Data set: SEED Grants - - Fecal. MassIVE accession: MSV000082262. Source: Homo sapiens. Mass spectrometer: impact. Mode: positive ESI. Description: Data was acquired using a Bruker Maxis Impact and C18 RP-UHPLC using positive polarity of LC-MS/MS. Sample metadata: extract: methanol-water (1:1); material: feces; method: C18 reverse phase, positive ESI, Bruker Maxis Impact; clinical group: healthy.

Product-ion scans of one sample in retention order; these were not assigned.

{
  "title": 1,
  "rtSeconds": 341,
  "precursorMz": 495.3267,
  "peaks": {"81.0701": 15, "95.0849": 27, "99.0816": 15, "105.0328": 27, "107.0851": 17, "109.1006": 24, "119.0848": 26, "121.0998": 21, "129.0514": 29, "131.0854": 15, "133.0999": 30, "135.1161": 24, "145.0997": 31, "147.1165": 27, "149.0237": 21, "149.0590": 48, "149.0948": 17, "149.1333": 15, "157.0985": 15, "159.1157": 25, "161.0938": 15, "161.1317": 27, "163.0744": 57, "165.0899": 27, "203.1411": 15, "213.1627": 15, "221.1516": 25, "229.1572": 15, "233.0758": 55, "253.1409": 15, "263.1598": 27, "277.0666": 100, "375.1389": 44, "381.0915": 46, "493.3087": 100, "495.3210": 29}
}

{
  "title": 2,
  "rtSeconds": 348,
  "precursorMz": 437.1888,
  "peaks": {"81.0701": 5, "93.0701": 5, "95.0859": 3, "105.0696": 5, "107.0850": 7, "109.0986": 4, "119.0850": 5, "121.1009": 4, "131.0834": 5, "133.0995": 7, "135.1151": 5, "145.0995": 5, "147.1162": 9, "149.0916": 3, "157.1005": 4, "159.0809": 3, "159.1156": 7, "161.1316": 3, "171.1147": 4, "173.1323": 3, "199.1481": 3, "213.1609": 4, "241.1103": 5, "253.1913": 3, "259.1184": 9, "261.1832": 3, "303.1177": 3, "337.2322": 7, "353.1977": 7, "365.2791": 3, "371.2080": 28, "372.2122": 7, "389.2199": 4, "435.2674": 32, "435.3515": 5, "437.1888": 100}
}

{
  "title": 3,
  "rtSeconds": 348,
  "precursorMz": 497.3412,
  "peaks": {"81.0701": 32, "93.0691": 39, "95.0849": 57, "99.0793": 29, "101.0598": 46, "107.0845": 42, "109.0997": 60, "111.0426": 40, "119.0855": 57, "121.0995": 56, "123.1167": 32, "131.0851": 44, "133.1002": 70, "135.0799": 34, "135.1162": 45, "145.1004": 57, "147.1147": 57, "149.0946": 43, "149.1313": 33, "159.1157": 64, "161.1308": 65, "163.1457": 33, "165.0889": 100, "173.1306": 33, "175.1460": 36, "187.1459": 37, "191.1044": 35, "203.1416": 40, "219.1337": 31, "221.1509": 63, "229.1543": 29, "247.1656": 30, "355.2594": 46, "443.3114": 31, "495.2827": 39, "495.3213": 67}
}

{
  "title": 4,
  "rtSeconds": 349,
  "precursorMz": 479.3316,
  "peaks": {"81.0709": 11, "95.0849": 11, "105.0685": 8, "107.0845": 12, "109.0998": 11, "119.0842": 12, "121.0642": 7, "121.1004": 9, "133.0991": 13, "135.0799": 9, "135.1145": 9, "145.0998": 8, "147.1160": 10, "149.0939": 7, "149.1320": 9, "151.0739": 9, "159.1165": 8, "161.1313": 14, "165.0899": 23, "173.1311": 10, "175.1102": 8, "185.1290": 8, "187.1468": 10, "221.1520": 9, "289.2167": 8, "299.1357": 29, "343.1236": 18, "408.1858": 21, "409.1913": 8, "422.2034": 8, "467.2000": 100, "468.2030": 15, "476.3018": 13, "477.2789": 22, "477.3082": 21, "477.3641": 8}
}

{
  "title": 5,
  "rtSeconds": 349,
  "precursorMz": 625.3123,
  "peaks": {"279.2282": 3, "475.9891": 3, "477.9829": 5, "539.9994": 12, "558.0118": 4, "622.0221": 100, "623.0253": 25, "625.3121": 9}
}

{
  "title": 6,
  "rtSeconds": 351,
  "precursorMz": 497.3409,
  "peaks": {"81.0688": 22, "95.0848": 48, "101.0590": 26, "107.0843": 32, "109.1006": 33, "119.0846": 27, "121.0999": 35, "123.1163": 24, "131.0847": 25, "133.0987": 33, "135.1164": 37, "145.1000": 24, "147.1150": 39, "149.0945": 30, "149.1317": 27, "153.0877": 18, "159.1140": 30, "161.1312": 34, "163.1472": 24, "165.0900": 67, "175.1465": 19, "187.1473": 25, "203.1386": 20, "205.1205": 27, "205.1554": 20, "221.1500": 27, "223.1656": 18, "287.1975": 19, "357.2757": 18, "383.3224": 26, "431.2453": 28, "449.2523": 100, "467.2626": 19, "494.3097": 21, "495.2791": 30, "495.3246": 44}
}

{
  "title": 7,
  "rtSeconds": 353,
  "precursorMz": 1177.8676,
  "peaks": {"339.2635": 4, "357.2743": 100, "358.2774": 30, "359.2806": 4, "375.2844": 14, "376.2878": 4, "785.5819": 4}
}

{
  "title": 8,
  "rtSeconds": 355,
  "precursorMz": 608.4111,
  "peaks": {"149.1303": 5, "161.1300": 4, "163.1456": 4, "175.1451": 4, "181.1194": 3, "195.1353": 5, "201.1604": 4, "215.1754": 4, "221.1506": 3, "247.1638": 4, "275.1960": 6, "280.2590": 3, "291.1909": 3, "337.0993": 8, "339.2644": 4, "357.2733": 100, "358.2774": 29, "359.2788": 4, "413.2282": 5, "431.2414": 24, "432.2455": 6, "449.2508": 75, "450.2538": 20, "451.2566": 3, "467.2612": 35, "468.2629": 10, "605.3758": 5, "606.3776": 3}
}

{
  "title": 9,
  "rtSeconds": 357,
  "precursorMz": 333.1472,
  "peaks": {"105.0323": 31, "149.0575": 100, "150.0609": 14}
}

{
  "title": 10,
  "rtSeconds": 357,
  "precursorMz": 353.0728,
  "peaks": {"81.0700": 33, "93.0683": 41, "95.0847": 59, "105.0686": 47, "107.0844": 68, "109.1003": 68, "119.0840": 66, "121.0999": 62, "123.1150": 17, "131.0832": 24, "133.0990": 88, "135.1151": 94, "145.0989": 47, "147.1149": 100, "149.1300": 72, "159.1134": 47, "161.1301": 94, "163.1452": 38, "173.1295": 34, "175.1456": 55, "177.1249": 22, "187.1451": 33, "189.1599": 25, "195.1341": 22, "201.1610": 41, "207.1357": 18, "211.1451": 26, "215.1757": 92, "221.1506": 32, "229.1921": 30, "243.2073": 19, "247.1652": 63, "249.1790": 17, "261.1803": 37, "275.1964": 27, "337.2445": 17}
}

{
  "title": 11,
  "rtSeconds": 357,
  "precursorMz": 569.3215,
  "peaks": {"105.0321": 17, "109.1010": 13, "135.1141": 12, "147.1151": 17, "149.0579": 27, "149.1299": 12, "161.1302": 18, "175.1462": 12, "195.0450": 11, "215.1765": 12, "274.0991": 12, "300.1151": 19, "307.1235": 18, "314.1283": 15, "327.1384": 12, "328.1448": 12, "354.1620": 14, "355.1693": 98, "355.6704": 52, "356.1727": 16, "357.2732": 100, "358.2771": 29, "363.1666": 43, "363.6685": 17, "364.1747": 38, "364.6747": 19, "372.1708": 51, "372.6721": 15, "373.1779": 20, "413.2297": 20, "431.2392": 36, "432.2414": 12, "447.2351": 23, "449.2489": 49, "450.2540": 14, "467.2586": 21}
}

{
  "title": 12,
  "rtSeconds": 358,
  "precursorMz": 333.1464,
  "peaks": {"105.0323": 32, "149.0574": 100, "150.0608": 14}
}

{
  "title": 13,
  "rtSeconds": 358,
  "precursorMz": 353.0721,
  "peaks": {"81.0699": 25, "91.0532": 23, "93.0688": 36, "95.0841": 57, "105.0688": 51, "107.0842": 77, "109.0993": 65, "119.0839": 69, "121.0992": 73, "131.0838": 20, "133.0988": 83, "135.1144": 89, "145.0989": 38, "147.1146": 86, "149.1303": 81, "159.1151": 50, "161.1291": 77, "163.1466": 33, "173.1296": 31, "175.1449": 48, "177.1262": 23, "185.1304": 25, "187.1454": 38, "189.1615": 23, "195.1345": 24, "201.1609": 50, "211.1451": 29, "215.1761": 100, "221.1495": 38, "229.1545": 23, "229.1911": 27, "235.1653": 22, "243.2058": 23, "247.1654": 80, "261.1800": 38, "275.1949": 26}
}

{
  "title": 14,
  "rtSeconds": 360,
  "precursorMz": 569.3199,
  "peaks": {"95.0850": 18, "105.0326": 16, "109.0984": 18, "119.0834": 16, "121.0994": 13, "133.0999": 14, "135.1148": 20, "147.1144": 17, "149.0568": 36, "149.1297": 19, "161.1303": 21, "195.0467": 14, "300.1150": 15, "314.1310": 17, "328.1460": 16, "354.1607": 17, "355.1692": 100, "355.6710": 57, "356.1721": 17, "357.2726": 95, "358.2758": 28, "363.1671": 57, "363.6694": 25, "364.1739": 40, "364.6742": 22, "372.1715": 58, "372.6710": 25, "373.1763": 24, "413.2289": 25, "431.2375": 46, "432.2391": 13, "447.2328": 24, "449.2485": 46, "450.2544": 13, "467.2607": 17, "549.2037": 13}
}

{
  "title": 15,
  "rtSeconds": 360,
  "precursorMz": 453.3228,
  "peaks": {"61.0411": 8, "81.0699": 9, "95.0847": 9, "107.0843": 9, "109.1003": 11, "119.0836": 8, "121.0988": 11, "133.0984": 13, "135.1152": 15, "145.0980": 8, "147.1143": 15, "149.0562": 8, "149.1288": 16, "157.0992": 9, "159.1147": 16, "161.1294": 17, "173.1301": 9, "177.1245": 8, "201.1595": 8, "213.1598": 10, "215.1752": 12, "221.1488": 11, "227.1734": 7, "229.1555": 9, "247.1651": 16, "261.1802": 8, "311.2536": 23, "319.2359": 11, "337.2457": 59, "338.2507": 13, "339.2583": 9, "355.2563": 97, "356.2606": 17, "357.2725": 100, "358.2749": 27, "373.2670": 19}
}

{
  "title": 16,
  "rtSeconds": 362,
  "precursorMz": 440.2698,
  "peaks": {"81.0697": 4, "93.0688": 3, "95.0838": 9, "105.0323": 6, "107.0827": 4, "109.1000": 10, "119.0847": 4, "121.0998": 6, "123.1161": 4, "133.0997": 5, "135.1148": 6, "145.0994": 4, "147.1147": 4, "149.0570": 7, "149.1296": 5, "159.1145": 5, "161.1311": 8, "163.1456": 6, "173.1295": 3, "175.1449": 4, "189.1600": 3, "201.1595": 4, "203.1757": 4, "215.0198": 6, "215.1757": 4, "243.2255": 3, "255.2062": 5, "268.2595": 11, "299.2527": 100, "300.2572": 22, "355.2584": 4, "367.2929": 8, "373.2226": 4, "383.3244": 11, "384.3264": 6, "399.0721": 4}
}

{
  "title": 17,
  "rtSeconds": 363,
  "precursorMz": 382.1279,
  "peaks": {"95.0845": 9, "105.0688": 12, "107.0841": 9, "109.0993": 9, "119.0827": 11, "121.0990": 11, "123.1149": 6, "133.0991": 12, "135.1152": 8, "145.0990": 10, "147.1146": 19, "149.1316": 8, "157.0984": 6, "159.1143": 16, "161.1294": 10, "165.0879": 6, "171.1131": 9, "173.1293": 9, "175.1453": 8, "185.1303": 6, "187.1440": 6, "189.1603": 7, "199.1449": 8, "201.1601": 7, "213.1608": 8, "215.1767": 11, "227.1739": 9, "239.1774": 7, "253.1920": 11, "254.1973": 16, "255.2063": 11, "283.2361": 6, "348.3215": 7, "365.3137": 49, "366.3178": 13, "382.1275": 100}
}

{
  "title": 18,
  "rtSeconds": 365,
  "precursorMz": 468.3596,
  "peaks": {"119.0838": 4, "133.0990": 3, "135.1148": 4, "145.0985": 6, "147.1143": 6, "149.1295": 4, "159.1153": 6, "161.1296": 5, "173.1297": 3, "199.1444": 5, "213.1613": 8, "215.1754": 5, "227.1759": 5, "241.1895": 4, "255.2054": 5, "287.1949": 4, "289.2111": 3, "379.2934": 3, "395.2888": 7, "397.3029": 100, "398.3063": 35, "399.3088": 4, "413.2979": 9, "415.3131": 14, "416.3165": 5, "466.3593": 4}
}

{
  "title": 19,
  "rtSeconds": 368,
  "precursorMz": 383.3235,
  "peaks": {"81.0706": 12, "95.0838": 24, "104.1049": 23, "105.0687": 23, "107.0834": 14, "109.0995": 21, "119.0842": 20, "121.1002": 22, "133.0977": 22, "135.1144": 21, "145.0982": 34, "147.1153": 22, "149.1284": 15, "157.0979": 29, "159.1150": 27, "161.1289": 24, "171.1138": 16, "173.1292": 14, "185.1292": 22, "187.1445": 21, "199.1421": 15, "213.1590": 22, "215.1766": 28, "227.1764": 21, "239.1753": 26, "241.1917": 14, "253.1898": 25, "254.1963": 30, "255.2047": 15, "355.2100": 20, "365.3137": 100, "366.3178": 29, "373.2194": 18, "381.2186": 27, "381.2516": 19, "381.3060": 15}
}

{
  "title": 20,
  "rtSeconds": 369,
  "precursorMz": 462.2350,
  "peaks": {"95.0844": 2, "107.0843": 1, "109.0990": 2, "119.0846": 1, "120.9634": 1, "121.0992": 1, "123.1168": 1, "133.0990": 2, "135.1141": 1, "145.0981": 2, "147.1149": 2, "151.0736": 3, "159.1123": 2, "161.1293": 1, "175.1449": 1, "299.2516": 4, "355.2107": 2, "373.2194": 3, "378.1428": 4, "379.1429": 1, "392.1574": 27, "393.1628": 23, "394.1699": 8, "395.1747": 2, "401.2013": 2, "419.2094": 12, "420.2138": 3, "425.2965": 2, "442.3230": 9, "443.3248": 3, "446.3342": 1, "459.2656": 1, "459.3215": 9, "460.2183": 1, "460.3324": 9, "462.2343": 100}
}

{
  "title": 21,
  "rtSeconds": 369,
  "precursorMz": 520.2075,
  "peaks": {"99.0421": 3, "105.0318": 8, "149.0571": 100, "150.0606": 12, "184.0698": 18, "193.0824": 8, "279.2258": 3, "337.1224": 5, "517.3092": 11, "518.3124": 5, "518.3369": 5}
}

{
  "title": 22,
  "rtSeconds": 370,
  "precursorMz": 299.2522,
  "peaks": {"67.0548": 6, "79.0534": 9, "81.0690": 31, "83.0846": 9, "93.0687": 16, "95.0838": 28, "97.0986": 6, "105.0323": 7, "105.0664": 6, "107.0844": 14, "109.0993": 12, "119.0830": 10, "121.0994": 10, "123.1149": 12, "131.0836": 6, "133.1001": 11, "135.0774": 8, "135.1144": 7, "137.0940": 11, "141.1252": 5, "145.0940": 6, "147.1147": 7, "149.1281": 6, "151.1457": 5, "155.1415": 7, "161.1294": 7, "167.1398": 5, "189.1634": 5, "195.1341": 20, "252.2644": 57, "253.2669": 9, "262.2484": 6, "264.2637": 46, "265.2688": 13, "282.2733": 100, "283.2767": 33}
}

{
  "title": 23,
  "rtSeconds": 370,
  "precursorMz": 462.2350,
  "peaks": {"81.0695": 1, "95.0831": 1, "107.0840": 1, "109.0991": 1, "119.0836": 2, "121.0988": 1, "133.0990": 2, "145.0979": 1, "151.0731": 3, "159.1144": 2, "161.1276": 1, "191.1034": 1, "299.2530": 1, "346.1172": 2, "373.2188": 2, "378.1421": 9, "379.1447": 3, "392.1568": 40, "393.1628": 35, "394.1677": 13, "395.1709": 2, "419.2090": 4, "425.2976": 2, "442.3221": 9, "443.3247": 3, "459.2640": 1, "459.3248": 8, "460.3328": 10, "462.2343": 100}
}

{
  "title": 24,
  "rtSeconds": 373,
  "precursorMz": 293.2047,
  "peaks": {"79.0548": 8, "81.0344": 13, "81.0692": 11, "83.0847": 9, "93.0697": 14, "95.0480": 52, "95.0849": 31, "105.0679": 14, "107.0468": 13, "107.0823": 20, "109.0986": 10, "117.0685": 8, "119.0822": 20, "123.0781": 19, "129.0654": 9, "131.0812": 20, "133.0989": 8, "143.0825": 7, "145.0984": 20, "147.1136": 19, "148.1180": 7, "149.0930": 16, "151.1093": 100, "153.1277": 8, "159.1140": 10, "163.1082": 10, "166.0862": 9, "173.0963": 9, "201.0415": 9, "201.0769": 7, "217.0720": 9, "249.0610": 8, "249.2139": 7, "278.2038": 11, "291.1851": 14, "293.2087": 15}
}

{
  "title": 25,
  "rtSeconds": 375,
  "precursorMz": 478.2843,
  "peaks": {"81.0690": 11, "93.0676": 6, "95.0844": 15, "105.0699": 6, "107.0841": 12, "109.0990": 14, "119.0832": 10, "121.0641": 7, "121.1002": 9, "123.1142": 8, "133.0984": 13, "135.1142": 15, "137.0955": 7, "145.0980": 13, "147.1140": 9, "149.0924": 8, "149.1293": 10, "151.0723": 8, "157.0986": 7, "159.1131": 11, "161.1303": 14, "163.1440": 9, "165.0876": 28, "169.0979": 7, "171.1146": 9, "185.1294": 7, "187.1451": 7, "201.1249": 6, "205.1194": 8, "221.1516": 7, "306.2728": 24, "337.2668": 100, "338.2708": 38, "459.2971": 15, "475.2939": 50, "476.2956": 31}
}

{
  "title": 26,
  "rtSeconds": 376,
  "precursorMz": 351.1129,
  "peaks": {"79.0537": 6, "81.0676": 7, "95.0832": 9, "105.0665": 13, "107.0813": 5, "117.0679": 6, "119.0834": 6, "123.0778": 6, "131.0842": 7, "133.1003": 6, "135.0798": 7, "135.1105": 6, "147.1141": 11, "149.0943": 6, "151.1132": 6, "163.1069": 6, "163.1458": 7, "189.1574": 7, "231.0493": 6, "332.2131": 9, "335.1842": 6, "349.1821": 11, "349.2234": 8, "349.2744": 7, "351.1113": 100}
}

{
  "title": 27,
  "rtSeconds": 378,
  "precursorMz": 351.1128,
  "peaks": {"79.0522": 2, "91.0531": 4, "93.0692": 4, "105.0348": 3, "107.0838": 5, "109.0989": 4, "121.0979": 5, "123.1164": 3, "131.0846": 3, "133.0964": 3, "135.0804": 2, "145.0991": 5, "147.1145": 4, "149.1343": 2, "151.1107": 5, "159.1107": 5, "161.1292": 3, "165.0860": 3, "173.1264": 3, "193.1213": 2, "277.1282": 2, "295.1516": 2, "311.1829": 6, "312.1912": 2, "329.1895": 4, "349.1889": 6, "349.2281": 5, "351.1125": 100}
}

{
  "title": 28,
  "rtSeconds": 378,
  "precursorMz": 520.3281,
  "peaks": {"86.0949": 4, "104.1056": 23, "109.0989": 3, "124.9969": 6, "133.0968": 3, "135.1150": 4, "145.0974": 3, "147.1138": 4, "163.0715": 6, "173.1283": 4, "184.0696": 100, "185.0727": 7, "258.1022": 3, "261.1441": 5, "263.1545": 4, "295.1445": 3, "297.1628": 6, "305.0945": 4, "337.2669": 3, "502.3199": 5, "517.3057": 17, "517.3673": 12, "518.3159": 10, "520.3262": 31}
}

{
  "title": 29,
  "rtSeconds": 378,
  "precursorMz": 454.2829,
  "peaks": {"81.0682": 8, "95.0830": 12, "107.0835": 7, "109.1001": 14, "119.0826": 7, "121.0993": 8, "131.0830": 9, "133.0986": 10, "135.1151": 10, "145.0993": 7, "147.1149": 6, "149.1294": 6, "151.1072": 5, "157.0964": 4, "159.1137": 9, "161.1290": 8, "165.0873": 5, "175.1448": 5, "177.1247": 4, "189.1571": 5, "211.1428": 6, "239.2320": 5, "257.2415": 6, "282.2722": 8, "313.2667": 100, "314.2699": 30, "315.2707": 5, "383.2893": 5, "383.3239": 7, "399.3176": 6, "439.3214": 4, "451.2864": 8, "451.3269": 5, "452.3099": 8, "452.3813": 8, "454.2839": 5}
}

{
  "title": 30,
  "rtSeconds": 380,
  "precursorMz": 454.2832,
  "peaks": {"81.0684": 4, "95.0840": 7, "107.0828": 4, "109.0992": 9, "121.0996": 4, "123.1136": 5, "133.0986": 5, "135.1143": 4, "145.0953": 3, "147.1144": 5, "159.1140": 4, "173.1290": 3, "185.1270": 3, "215.1746": 4, "239.2331": 5, "257.2424": 5, "282.2735": 6, "313.2667": 100, "314.2699": 25, "315.2737": 3, "351.1778": 4, "451.2647": 4, "451.2953": 5, "452.2783": 4, "452.3780": 12}
}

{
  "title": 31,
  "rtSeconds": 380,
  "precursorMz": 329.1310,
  "peaks": {"105.0319": 24, "105.0674": 3, "119.0468": 16, "119.0823": 4, "135.0413": 6, "149.0570": 100, "150.0601": 6, "163.0719": 28, "164.0757": 4, "177.0862": 7, "327.2429": 3}
}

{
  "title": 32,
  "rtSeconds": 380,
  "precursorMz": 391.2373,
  "peaks": {"91.0545": 4, "93.0668": 6, "105.0295": 4, "105.0671": 3, "107.0814": 3, "109.0634": 3, "109.0989": 3, "119.0522": 3, "119.0828": 4, "121.0993": 5, "131.0845": 4, "133.0996": 5, "135.1134": 4, "139.1062": 3, "145.1008": 3, "149.0569": 8, "149.0908": 3, "157.1016": 4, "159.1137": 3, "161.1272": 6, "163.0709": 8, "169.0976": 3, "183.1093": 3, "201.1575": 3, "209.1201": 3, "229.0733": 3, "277.1064": 3, "337.2458": 2, "355.2613": 3, "357.2691": 3, "371.1971": 3, "371.2497": 3, "389.1822": 2, "389.2195": 4, "389.2545": 4, "391.2364": 100}
}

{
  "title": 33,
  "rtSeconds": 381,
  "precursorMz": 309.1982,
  "peaks": {"81.0698": 5, "91.0510": 3, "95.0828": 4, "105.0680": 4, "107.0826": 7, "109.0994": 5, "121.0984": 4, "123.0415": 11, "131.0826": 4, "133.0989": 3, "145.0983": 3, "150.1249": 3, "157.0965": 3, "165.0855": 8, "179.1008": 6, "193.1179": 100, "194.1228": 12, "195.1250": 4, "199.0615": 3, "207.1335": 4, "263.1951": 6, "291.1836": 4, "292.2190": 5, "307.2138": 3}
}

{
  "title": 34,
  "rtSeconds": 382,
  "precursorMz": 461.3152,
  "peaks": {"81.0680": 7, "91.0527": 10, "93.0676": 10, "95.0826": 10, "105.0680": 10, "107.0827": 10, "109.0982": 7, "119.0825": 11, "121.0982": 10, "123.1173": 5, "131.0832": 8, "133.0992": 12, "135.0794": 5, "135.1132": 15, "145.0970": 7, "147.0771": 6, "147.1134": 17, "149.0926": 9, "149.1298": 11, "151.0723": 9, "157.0980": 5, "159.1137": 10, "161.1285": 15, "163.1418": 8, "165.0873": 15, "173.0923": 6, "175.1441": 8, "187.1448": 9, "189.1606": 5, "191.1027": 10, "203.1401": 7, "205.1169": 5, "229.1527": 5, "442.3173": 6, "458.3133": 12, "459.3192": 100}
}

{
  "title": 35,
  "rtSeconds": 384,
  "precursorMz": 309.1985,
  "peaks": {"81.0690": 4, "93.0690": 4, "95.0840": 5, "105.0310": 4, "105.0666": 4, "107.0828": 6, "109.0258": 5, "109.0986": 4, "123.0410": 17, "125.0944": 3, "131.0814": 3, "135.0763": 3, "149.0567": 4, "151.1088": 3, "163.0711": 4, "165.0870": 100, "166.0906": 12, "179.1024": 23, "193.1177": 99, "194.1195": 11, "205.1534": 4, "245.1860": 3, "263.1938": 3, "289.1933": 3, "291.1865": 5}
}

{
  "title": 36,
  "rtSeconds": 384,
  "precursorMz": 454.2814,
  "peaks": {"95.0838": 4, "98.9821": 3, "109.0985": 4, "155.0072": 5, "239.2296": 3, "282.2713": 18, "313.2660": 100, "314.2700": 26, "315.2737": 3}
}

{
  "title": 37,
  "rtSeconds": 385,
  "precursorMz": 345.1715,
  "peaks": {"95.0844": 3, "105.0310": 15, "163.0717": 13, "215.0395": 6, "233.0476": 8, "255.2252": 100, "256.2301": 21, "289.1096": 16, "290.1164": 3, "345.1714": 45}
}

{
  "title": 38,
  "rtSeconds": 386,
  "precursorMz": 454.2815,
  "peaks": {"95.0845": 4, "98.9821": 3, "109.0983": 3, "155.0066": 5, "239.2317": 3, "282.2727": 18, "283.2757": 4, "313.2662": 100, "314.2699": 26}
}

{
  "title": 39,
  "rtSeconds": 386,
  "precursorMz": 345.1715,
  "peaks": {"105.0319": 23, "109.0987": 4, "163.0719": 12, "215.0401": 6, "233.0515": 13, "255.2257": 100, "256.2290": 27, "289.1104": 44, "345.1715": 91}
}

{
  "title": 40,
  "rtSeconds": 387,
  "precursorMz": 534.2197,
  "peaks": {"95.0836": 4, "105.0310": 9, "107.0836": 3, "109.0987": 4, "113.0573": 4, "135.1152": 4, "149.0563": 100, "150.0592": 11, "193.0819": 10, "261.1057": 3, "531.2841": 4, "531.3518": 15, "532.3182": 6, "532.3535": 6}
}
